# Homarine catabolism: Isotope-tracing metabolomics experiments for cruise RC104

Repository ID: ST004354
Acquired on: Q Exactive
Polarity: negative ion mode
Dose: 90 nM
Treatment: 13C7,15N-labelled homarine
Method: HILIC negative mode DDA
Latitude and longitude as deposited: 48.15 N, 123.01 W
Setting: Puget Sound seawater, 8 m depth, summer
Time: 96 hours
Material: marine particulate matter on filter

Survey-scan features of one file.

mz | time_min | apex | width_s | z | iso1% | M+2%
61.0007 | 20.57 | 1.1e5 | 8 | - | - | -
245.9134 | 20.57 | 1.7e4 | 8 | - | - | -
274.9216 | 20.57 | 1.6e4 | 38 | - | - | -
149.0345 | 20.59 | 1.9e4 | 27 | - | - | -
340.9160 | 20.59 | 1.3e4 | 14 | - | - | -
230.9667 | 20.62 | 2.9e4 | 222 | - | - | -
157.0105 | 20.62 | 1.6e4 | 9 | - | - | -
271.9002 | 20.64 | 2.8e4 | 13 | - | - | -
192.9626 | 20.64 | 1.5e4 | 36 | - | - | -
296.8973 | 20.64 | 1.4e4 | 10 | - | - | -
132.8666 | 20.65 | 1.9e4 | 11 | - | - | -
227.2010 | 20.65 | 1.7e4 | 28 | - | - | -
208.9491 | 20.68 | 4.1e4 | 90 | - | - | -
264.4119 | 20.68 | 2.0e4 | 10 | - | - | -
168.0404 | 20.68 | 1.7e4 | 40 | - | - | -
72.9917 | 20.68 | 1.7e4 | 30 | - | - | -
290.9220 | 20.68 | 1.4e4 | 19 | - | - | -
75.0074 | 20.70 | 6.4e4 | 172 | - | - | -
102.0183 | 20.72 | 1.4e4 | 12 | - | - | -
214.9330 | 20.74 | 2.7e4 | 77 | - | - | -
117.0445 | 20.74 | 1.5e4 | 30 | - | - | -
137.0538 | 20.74 | 1.3e4 | 14 | - | - | -
167.0565 | 20.76 | 1.8e4 | 9 | - | - | -
262.9012 | 20.76 | 1.6e4 | 21 | - | - | -
61.0015 | 20.76 | 1.3e4 | 17 | - | - | -
207.9523 | 20.79 | 3.2e4 | 35 | - | - | -
157.0107 | 20.79 | 2.1e4 | 7 | - | - | -
196.0620 | 20.79 | 2.1e4 | 12 | - | - | -
166.9513 | 20.79 | 1.9e4 | 18 | - | - | -
264.9103 | 20.79 | 1.7e4 | 9 | - | - | -
122.0711 | 20.79 | 1.6e4 | 8 | - | - | -
172.0506 | 20.79 | 1.5e4 | 28 | - | - | -
199.0728 | 20.79 | 1.4e4 | 11 | - | - | -
274.9089 | 20.81 | 2.0e4 | 13 | - | - | -
73.0156 | 20.81 | 1.8e4 | 52 | - | - | -
61.1150 | 20.83 | 7.7e4 | 14 | - | - | -
211.2782 | 20.83 | 4.4e4 | 36 | - | - | -
173.9766 | 20.83 | 3.7e4 | 29 | - | - | -
121.0282 | 20.83 | 2.9e4 | 28 | - | - | -
250.9218 | 20.83 | 2.4e4 | 11 | - | - | -
